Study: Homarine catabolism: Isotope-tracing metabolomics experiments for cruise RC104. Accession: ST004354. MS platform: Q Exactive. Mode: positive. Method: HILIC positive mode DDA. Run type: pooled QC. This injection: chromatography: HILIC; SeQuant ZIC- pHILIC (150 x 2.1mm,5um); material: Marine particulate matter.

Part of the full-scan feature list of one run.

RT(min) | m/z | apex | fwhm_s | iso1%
16.23 | 166.073 | 1.1e4 | 81 | -
16.23 | 109.101 | 8.3e3 | 10 | -
16.23 | 240.985 | 7.8e3 | 21 | -
16.25 | 257.920 | 1.0e4 | 20 | -
16.25 | 178.122 | 9.6e3 | 32 | -
16.25 | 112.051 | 8.5e3 | 16 | -
16.25 | 117.102 | 7.9e3 | 20 | -
16.25 | 222.112 | 7.6e3 | 49 | -
16.27 | 142.048 | 1.2e4 | 14 | -
16.27 | 111.541 | 8.3e3 | 17 | -
16.27 | 330.975 | 8.2e3 | 72 | -
16.30 | 115.059 | 1.7e4 | 28 | -
16.30 | 123.394 | 1.3e4 | 9 | -
16.30 | 197.972 | 1.2e4 | 13 | -
16.30 | 147.008 | 9.6e3 | 28 | -
16.30 | 390.939 | 9.6e3 | 42 | -
16.32 | 316.995 | 8.5e3 | 11 | -
16.37 | 66.034 | 1.3e4 | 58 | -
16.37 | 280.998 | 9.1e3 | 13 | -
16.39 | 201.001 | 1.2e4 | 27 | -
16.39 | 141.113 | 8.2e3 | 15 | -
16.39 | 536.165 | 7.8e3 | 8 | -
16.41 | 261.946 | 1.1e4 | 29 | -
16.41 | 74.033 | 8.4e3 | 18 | -
16.41 | 254.965 | 7.6e3 | 46 | -
16.46 | 142.048 | 1.2e4 | 12 | -
16.48 | 105.043 | 2.6e4 | 66 | -
16.51 | 184.037 | 1.4e4 | 45 | -
16.51 | 169.047 | 8.3e3 | 8 | -
16.51 | 160.023 | 8.2e3 | 24 | -
16.51 | 240.985 | 7.8e3 | 15 | -
16.53 | 125.047 | 1.1e4 | 47 | -
16.53 | 225.984 | 8.2e3 | 7 | -
16.53 | 175.123 | 8.2e3 | 35 | -
16.53 | 179.064 | 8.1e3 | 31 | -
16.60 | 223.050 | 1.8e4 | 73 | -
16.60 | 358.201 | 1.1e4 | 165 | -
16.60 | 359.138 | 9.7e3 | 64 | -
16.60 | 73.078 | 9.6e3 | 122 | -
16.60 | 88.089 | 8.5e3 | 15 | -
16.62 | 272.142 | 2.8e4 | 37 | -
16.62 | 115.060 | 1.6e4 | 34 | -
16.62 | 123.394 | 1.2e4 | 21 | -
16.62 | 663.860 | 9.5e3 | 19 | -
16.62 | 158.154 | 9.3e3 | 63 | -
16.62 | 117.102 | 8.5e3 | 55 | -
16.62 | 181.162 | 8.5e3 | 69 | -
16.65 | 157.979 | 2.5e4 | 122 | -
16.65 | 164.136 | 1.5e4 | 34 | -
16.65 | 320.109 | 1.5e4 | 23 | -
16.65 | 89.060 | 1.0e4 | 29 | -
16.65 | 115.087 | 9.8e3 | 44 | -
16.65 | 62.982 | 9.6e3 | 136 | -
16.65 | 96.045 | 9.2e3 | 85 | -
16.65 | 105.074 | 9.0e3 | 71 | -
16.65 | 106.053 | 8.8e3 | 136 | -
16.65 | 503.910 | 8.7e3 | 29 | -
16.67 | 189.160 | 1.7e4 | 30 | -
16.67 | 375.115 | 1.4e4 | 33 | -
16.67 | 118.123 | 9.4e3 | 90 | -
16.67 | 436.341 | 8.8e3 | 74 | -
16.67 | 134.096 | 8.6e3 | 18 | -
16.67 | 558.917 | 8.0e3 | 28 | -
16.67 | 168.025 | 8.0e3 | 36 | -
16.67 | 525.892 | 7.5e3 | 15 | -
16.69 | 116.071 | 4.3e4 | 29 | -
16.69 | 123.065 | 1.1e4 | 94 | -
16.69 | 329.979 | 9.3e3 | 22 | -
16.72 | 187.126 | 1.2e4 | 19 | -
16.72 | 162.128 | 1.0e4 | 56 | -
16.72 | 150.027 | 7.8e3 | 12 | -
16.74 | 212.986 | 3.3e4 | 240 | -
16.74 | 319.113 | 1.3e4 | 11 | -
16.74 | 169.047 | 9.2e3 | 26 | -
16.74 | 142.086 | 8.9e3 | 30 | -
16.74 | 165.051 | 8.3e3 | 84 | -
16.74 | 88.088 | 8.3e3 | 11 | -
16.74 | 76.076 | 7.9e3 | 25 | -
16.76 | 159.113 | 1.7e4 | 25 | -
16.76 | 172.152 | 1.4e4 | 26 | -
16.76 | 196.093 | 8.2e3 | 18 | -
16.76 | 229.199 | 7.7e3 | 59 | -
16.78 | 140.015 | 2.5e4 | 259 | -
16.78 | 142.048 | 1.5e4 | 30 | -
16.78 | 186.185 | 1.1e4 | 37 | -
16.78 | 123.066 | 8.7e3 | 15 | -
16.78 | 669.864 | 8.1e3 | 9 | -
16.80 | 394.006 | 9.5e3 | 33 | -
16.80 | 117.066 | 7.6e3 | 36 | -
16.80 | 243.206 | 7.6e3 | 16 | -
16.83 | 123.394 | 1.3e4 | 28 | -
16.83 | 164.612 | 1.0e4 | 121 | -
16.83 | 415.981 | 8.2e3 | 43 | -
16.85 | 203.006 | 2.6e4 | 213 | -
16.85 | 109.076 | 9.1e3 | 86 | -
16.85 | 196.975 | 8.5e3 | 40 | -
16.87 | 390.939 | 1.0e4 | 30 | -
16.87 | 142.122 | 1.0e4 | 7 | -
16.87 | 218.984 | 8.9e3 | 47 | -
16.87 | 167.013 | 8.4e3 | 61 | -
16.89 | 167.061 | 1.3e4 | 121 | -
16.89 | 75.094 | 1.0e4 | 65 | -
16.89 | 88.089 | 8.4e3 | 11 | -
16.89 | 115.095 | 8.2e3 | 26 | -
16.92 | 198.009 | 4.7e4 | 85 | 18
16.92 | 221.023 | 3.9e4 | 478 | -
16.92 | 416.977 | 8.4e3 | 62 | -
16.92 | 238.035 | 8.1e3 | 32 | -
16.94 | 418.951 | 1.1e4 | 92 | -
16.94 | 225.984 | 9.7e3 | 21 | -
16.94 | 256.263 | 8.9e3 | 12 | -
16.94 | 104.049 | 8.5e3 | 20 | -
16.94 | 113.071 | 8.1e3 | 33 | -
16.94 | 163.075 | 7.9e3 | 14 | -
16.94 | 165.030 | 7.7e3 | 14 | -
16.96 | 346.949 | 1.5e4 | 40 | -
16.96 | 319.114 | 1.3e4 | 25 | -
16.96 | 178.082 | 1.0e4 | 440 | -
16.96 | 158.096 | 7.7e3 | 10 | -
16.99 | 172.116 | 1.3e4 | 37 | -
16.99 | 498.914 | 9.1e3 | 64 | -
17.01 | 279.159 | 1.2e4 | 14 | -
17.01 | 260.997 | 8.8e3 | 21 | -
17.03 | 114.104 | 1.3e4 | 152 | -
17.03 | 226.180 | 9.2e3 | 30 | -
17.03 | 88.088 | 9.0e3 | 13 | -
17.03 | 259.008 | 8.6e3 | 10 | -
17.06 | 125.047 | 1.3e4 | 28 | -
17.06 | 137.056 | 9.7e3 | 43 | -
17.06 | 330.975 | 9.1e3 | 46 | -
17.06 | 543.941 | 8.0e3 | 38 | -
17.08 | 74.033 | 9.7e3 | 7 | -
17.08 | 140.017 | 8.9e3 | 166 | -
17.08 | 120.033 | 8.8e3 | 10 | -
17.08 | 91.543 | 7.8e3 | 21 | -
17.08 | 290.268 | 7.7e3 | 9 | -
17.10 | 112.062 | 1.4e4 | 71 | -
17.10 | 224.987 | 9.2e3 | 131 | -
17.10 | 226.053 | 7.8e3 | 11 | -
17.10 | 315.004 | 7.7e3 | 23 | -
17.13 | 137.984 | 5.4e4 | 143 | -
17.13 | 194.084 | 5.2e4 | 14 | -
17.13 | 141.006 | 1.6e4 | 60 | -
17.13 | 117.066 | 8.3e3 | 10 | -
17.13 | 252.144 | 7.9e3 | 31 | -
17.15 | 141.014 | 2.4e4 | 458 | -
17.15 | 219.047 | 9.1e3 | 31 | -
17.17 | 123.394 | 1.3e4 | 34 | -
17.17 | 88.113 | 9.9e3 | 207 | -
17.17 | 99.056 | 9.3e3 | 150 | -
17.17 | 115.095 | 9.2e3 | 20 | -
17.22 | 243.206 | 7.8e3 | 11 | -
17.24 | 301.952 | 8.7e3 | 28 | -
17.24 | 329.964 | 7.8e3 | 10 | -
17.27 | 158.154 | 7.5e3 | 11 | -
17.29 | 116.107 | 3.2e4 | 276 | -
17.29 | 384.402 | 1.0e4 | 128 | -
17.29 | 180.109 | 8.7e3 | 27 | -
17.29 | 209.052 | 8.5e3 | 79 | -
17.29 | 164.106 | 8.1e3 | 13 | -
17.29 | 409.984 | 7.7e3 | 104 | -
17.32 | 179.054 | 1.9e4 | 163 | -
17.32 | 128.953 | 1.2e4 | 282 | -
17.32 | 123.015 | 1.0e4 | 53 | -
17.32 | 300.965 | 9.8e3 | 107 | -
17.32 | 392.287 | 8.5e3 | 26 | -
17.34 | 220.919 | 2.5e4 | 6 | -
17.34 | 558.917 | 9.3e3 | 33 | -
17.34 | 193.133 | 7.7e3 | 32 | -
17.34 | 101.079 | 7.5e3 | 36 | -
17.36 | 91.029 | 2.3e4 | 56 | -
17.36 | 197.128 | 7.5e3 | 14 | -
17.39 | 165.146 | 8.2e3 | 39 | -
17.39 | 544.937 | 8.1e3 | 27 | -
17.40 | 138.969 | 1.2e4 | 19 | -
17.40 | 524.896 | 7.6e3 | 46 | -
17.45 | 124.004 | 2.5e4 | 150 | -
17.45 | 117.114 | 8.2e3 | 60 | -
17.45 | 98.989 | 7.8e3 | 24 | -
17.45 | 95.086 | 7.6e3 | 100 | -
17.48 | 88.089 | 8.0e3 | 27 | -
17.48 | 198.128 | 8.0e3 | 52 | -
17.50 | 159.061 | 8.4e3 | 11 | -
17.50 | 525.893 | 7.8e3 | 24 | -
17.53 | 99.971 | 8.4e3 | 13 | -
17.53 | 132.149 | 7.7e3 | 14 | -
17.55 | 88.089 | 1.1e4 | 21 | -
17.55 | 315.003 | 1.0e4 | 35 | -
17.55 | 115.095 | 8.0e3 | 32 | -
17.59 | 290.268 | 9.5e3 | 15 | -
17.59 | 118.123 | 9.1e3 | 27 | -
17.59 | 394.006 | 8.6e3 | 22 | -
17.62 | 647.883 | 1.1e4 | 31 | 46
17.62 | 269.974 | 1.0e4 | 55 | -
17.62 | 91.543 | 9.4e3 | 21 | -
17.62 | 312.016 | 8.6e3 | 22 | -
17.64 | 227.018 | 3.5e4 | 337 | -
17.64 | 437.996 | 2.6e4 | 447 | -
17.64 | 115.060 | 1.7e4 | 10 | -
17.64 | 283.954 | 1.0e4 | 96 | -
17.64 | 162.128 | 8.7e3 | 23 | -
17.66 | 340.267 | 2.3e4 | 118 | -
17.66 | 154.005 | 1.2e4 | 90 | -
17.66 | 163.524 | 9.5e3 | 28 | -
17.66 | 119.036 | 7.7e3 | 49 | -
17.69 | 98.072 | 1.3e4 | 139 | -
17.69 | 286.985 | 8.6e3 | 57 | -
17.69 | 87.056 | 7.6e3 | 17 | -
17.71 | 147.008 | 1.0e4 | 121 | -
17.71 | 181.162 | 8.3e3 | 19 | -
17.71 | 238.035 | 8.1e3 | 15 | -
17.73 | 156.149 | 1.9e4 | 258 | -
17.73 | 68.050 | 1.4e4 | 104 | -
17.73 | 123.394 | 1.2e4 | 17 | -
17.73 | 512.894 | 1.2e4 | 100 | -
17.73 | 352.259 | 1.1e4 | 18 | -
17.73 | 88.089 | 1.0e4 | 18 | -
17.73 | 89.060 | 8.4e3 | 39 | -
17.73 | 165.030 | 8.3e3 | 46 | -
17.73 | 199.169 | 8.3e3 | 43 | -
17.76 | 123.065 | 1.0e4 | 73 | -
17.76 | 123.112 | 8.8e3 | 7 | -
17.76 | 308.990 | 8.5e3 | 8 | -
17.76 | 165.051 | 8.1e3 | 28 | -
17.78 | 71.069 | 1.4e4 | 53 | -
17.78 | 226.180 | 9.1e3 | 58 | -
17.78 | 109.076 | 9.0e3 | 48 | -
17.78 | 324.216 | 8.4e3 | 47 | -
17.78 | 98.984 | 8.0e3 | 21 | -
17.80 | 181.047 | 3.3e4 | 330 | -
17.80 | 436.341 | 9.0e3 | 14 | -
17.83 | 194.084 | 5.1e4 | 178 | -
17.83 | 240.985 | 8.8e3 | 47 | -
17.83 | 197.128 | 7.9e3 | 15 | -
17.85 | 125.047 | 1.0e4 | 31 | -
17.85 | 142.123 | 8.3e3 | 63 | -
17.85 | 127.017 | 8.3e3 | 32 | -
17.85 | 123.055 | 7.9e3 | 15 | -
17.87 | 158.154 | 9.9e3 | 21 | -
17.87 | 196.975 | 9.7e3 | 25 | -
17.87 | 96.045 | 9.1e3 | 21 | -
17.87 | 117.066 | 9.0e3 | 31 | -
17.87 | 120.033 | 8.4e3 | 14 | -
17.90 | 215.089 | 2.5e4 | 146 | -
17.90 | 343.295 | 1.1e4 | 128 | -
17.90 | 95.019 | 7.8e3 | 42 | -
17.92 | 104.031 | 8.8e3 | 8 | -
17.94 | 290.268 | 9.5e3 | 10 | -
17.94 | 74.033 | 8.9e3 | 31 | -
17.94 | 225.984 | 8.7e3 | 92 | -
17.94 | 113.071 | 8.7e3 | 29 | -
17.97 | 165.064 | 5.1e4 | 8 | -
17.97 | 375.116 | 7.6e3 | 32 | -
17.99 | 172.116 | 8.6e3 | 61 | -
17.99 | 141.113 | 8.4e3 | 39 | -
18.01 | 142.048 | 1.2e4 | 11 | -
18.01 | 543.941 | 8.1e3 | 43 | -
18.03 | 123.394 | 1.3e4 | 25 | -
18.03 | 238.035 | 9.3e3 | 13 | -
18.06 | 188.923 | 8.8e3 | 18 | -
18.06 | 165.030 | 8.2e3 | 11 | -
18.06 | 119.036 | 7.8e3 | 11 | -
18.06 | 178.962 | 7.7e3 | 14 | -
18.10 | 123.112 | 9.0e3 | 10 | -
18.10 | 330.975 | 8.9e3 | 46 | -
18.10 | 394.006 | 8.8e3 | 13 | -
18.10 | 117.102 | 8.8e3 | 36 | -
18.10 | 83.018 | 8.4e3 | 14 | -
18.10 | 196.975 | 7.7e3 | 23 | -
18.13 | 253.952 | 9.5e3 | 14 | -
18.13 | 392.287 | 8.4e3 | 28 | -
18.13 | 358.201 | 8.2e3 | 18 | -
18.13 | 179.010 | 7.6e3 | 16 | -
18.15 | 649.881 | 8.4e3 | 10 | -
18.15 | 259.008 | 8.3e3 | 20 | -
18.15 | 396.394 | 8.2e3 | 25 | -
18.15 | 286.985 | 8.1e3 | 25 | -
18.15 | 416.978 | 8.1e3 | 21 | -
18.15 | 83.086 | 7.7e3 | 18 | -
18.18 | 105.074 | 8.1e3 | 32 | -
18.20 | 104.107 | 8.1e3 | 28 | -
18.22 | 195.974 | 5.3e4 | 128 | -
18.22 | 647.883 | 9.2e3 | 11 | -
18.22 | 289.000 | 9.0e3 | 36 | -
18.22 | 120.033 | 8.1e3 | 14 | -
18.22 | 164.033 | 7.5e3 | 10 | -
18.25 | 663.861 | 8.2e3 | 93 | -
18.27 | 301.952 | 9.4e3 | 65 | -
18.27 | 243.206 | 8.9e3 | 74 | -
18.27 | 101.028 | 8.6e3 | 43 | -
18.27 | 144.031 | 7.7e3 | 19 | -
18.30 | 300.965 | 1.2e4 | 55 | -
18.30 | 198.128 | 8.2e3 | 32 | -
18.30 | 183.081 | 7.7e3 | 15 | -
18.32 | 112.100 | 1.3e4 | 108 | -
18.34 | 91.029 | 1.7e4 | 40 | -
18.36 | 312.016 | 8.4e3 | 12 | -
18.38 | 156.982 | 2.5e4 | 75 | -
18.38 | 240.014 | 7.9e3 | 21 | -
18.38 | 218.984 | 7.6e3 | 10 | -
18.38 | 468.905 | 7.5e3 | 26 | -
18.41 | 183.032 | 1.1e4 | 196 | -
18.41 | 242.995 | 1.0e4 | 182 | -
18.41 | 123.016 | 8.9e3 | 24 | -
18.41 | 123.066 | 8.3e3 | 32 | -
18.43 | 142.048 | 1.5e4 | 13 | -
18.46 | 111.541 | 9.1e3 | 12 | -
18.46 | 160.023 | 9.1e3 | 34 | -
18.46 | 188.923 | 7.6e3 | 26 | -
18.48 | 255.962 | 1.2e4 | 38 | -
18.48 | 119.036 | 9.1e3 | 24 | -
18.48 | 354.977 | 7.9e3 | 21 | -
18.48 | 289.984 | 7.6e3 | 15 | -
18.50 | 123.015 | 9.6e3 | 100 | -
18.50 | 176.025 | 8.4e3 | 54 | -
18.52 | 165.064 | 5.4e4 | 8 | -
18.52 | 84.012 | 4.8e4 | 21 | -
18.52 | 144.031 | 9.0e3 | 8 | -
18.52 | 158.154 | 7.6e3 | 14 | -
18.55 | 132.966 | 1.2e4 | 23 | -
18.55 | 99.971 | 1.1e4 | 71 | -
18.55 | 642.886 | 8.0e3 | 29 | -
18.57 | 142.048 | 1.7e4 | 12 | -
18.57 | 170.068 | 8.4e3 | 15 | -
18.59 | 183.035 | 1.1e4 | 82 | -
18.59 | 392.287 | 9.0e3 | 15 | -
18.62 | 120.033 | 9.6e3 | 43 | -
18.62 | 253.952 | 8.4e3 | 34 | -
18.62 | 543.941 | 8.1e3 | 23 | -
18.62 | 179.063 | 7.5e3 | 16 | -
18.64 | 84.081 | 3.9e4 | 39 | -
18.64 | 220.919 | 2.0e4 | 6 | -
18.64 | 123.015 | 9.4e3 | 47 | -
18.64 | 525.893 | 8.1e3 | 16 | -
18.66 | 130.086 | 3.3e4 | 61 | -
18.66 | 75.094 | 9.8e3 | 135 | -
18.66 | 415.981 | 8.4e3 | 90 | -
18.69 | 147.113 | 5.3e4 | 40 | -
18.69 | 313.143 | 1.5e4 | 128 | -
18.69 | 254.999 | 1.3e4 | 55 | -
18.69 | 229.072 | 9.2e3 | 48 | -
18.69 | 88.089 | 8.6e3 | 16 | -
18.69 | 180.109 | 7.7e3 | 26 | -
18.71 | 73.078 | 9.9e3 | 26 | -
18.71 | 99.092 | 8.9e3 | 77 | -
18.71 | 290.269 | 8.8e3 | 16 | -
18.71 | 167.013 | 7.8e3 | 8 | -
18.73 | 331.010 | 9.9e3 | 44 | -
18.73 | 315.003 | 8.6e3 | 52 | -
18.75 | 142.048 | 1.6e4 | 5 | -
18.75 | 163.524 | 9.1e3 | 51 | -
18.75 | 254.965 | 8.8e3 | 148 | -
18.75 | 117.102 | 8.7e3 | 13 | -
18.75 | 409.984 | 8.6e3 | 16 | -
18.75 | 96.053 | 8.4e3 | 16 | -
18.75 | 154.005 | 8.4e3 | 33 | -
18.77 | 315.998 | 8.2e3 | 60 | -
18.77 | 100.051 | 7.9e3 | 22 | -
18.77 | 180.997 | 7.5e3 | 21 | -
18.80 | 111.541 | 9.3e3 | 36 | -
18.80 | 252.144 | 7.9e3 | 30 | -
18.82 | 73.532 | 4.7e4 | 202 | -
18.84 | 115.095 | 1.0e4 | 54 | -
18.84 | 255.962 | 1.0e4 | 42 | -
18.84 | 99.056 | 8.6e3 | 11 | -
18.87 | 203.955 | 1.1e4 | 13 | -
18.87 | 229.199 | 8.5e3 | 20 | -
18.87 | 274.274 | 8.5e3 | 62 | -
18.89 | 165.064 | 5.3e4 | 15 | -
18.89 | 352.259 | 9.3e3 | 34 | -
18.89 | 89.060 | 8.8e3 | 22 | -
18.91 | 374.961 | 8.6e3 | 40 | -
18.93 | 128.071 | 1.3e4 | 61 | -
18.93 | 234.185 | 9.4e3 | 24 | -
18.93 | 226.180 | 8.5e3 | 11 | -
18.96 | 142.048 | 1.4e4 | 8 | -
19.00 | 256.975 | 8.4e3 | 50 | -
19.00 | 308.990 | 8.4e3 | 14 | -
19.03 | 103.551 | 1.0e4 | 12 | -
19.03 | 178.122 | 9.5e3 | 12 | -
19.03 | 158.154 | 8.3e3 | 26 | -
19.03 | 119.036 | 8.2e3 | 32 | -
19.05 | 359.138 | 8.9e3 | 83 | -
19.05 | 73.078 | 8.9e3 | 29 | -
19.05 | 72.077 | 8.7e3 | 40 | -
19.07 | 91.029 | 1.7e4 | 69 | -
19.07 | 172.116 | 8.1e3 | 35 | -
19.07 | 259.020 | 7.9e3 | 11 | -
19.07 | 468.905 | 7.6e3 | 33 | -
19.12 | 123.032 | 3.9e4 | 47 | -
19.12 | 142.048 | 1.9e4 | 26 | -
19.12 | 164.053 | 1.8e4 | 50 | -
19.12 | 139.007 | 1.0e4 | 17 | -
19.12 | 95.086 | 9.1e3 | 37 | -
19.12 | 118.123 | 8.0e3 | 76 | -
19.15 | 153.050 | 1.1e4 | 96 | -
19.15 | 169.047 | 8.4e3 | 32 | -
19.17 | 156.982 | 2.5e4 | 24 | -
19.19 | 165.064 | 5.0e4 | 10 | -
19.19 | 180.073 | 1.2e4 | 39 | -
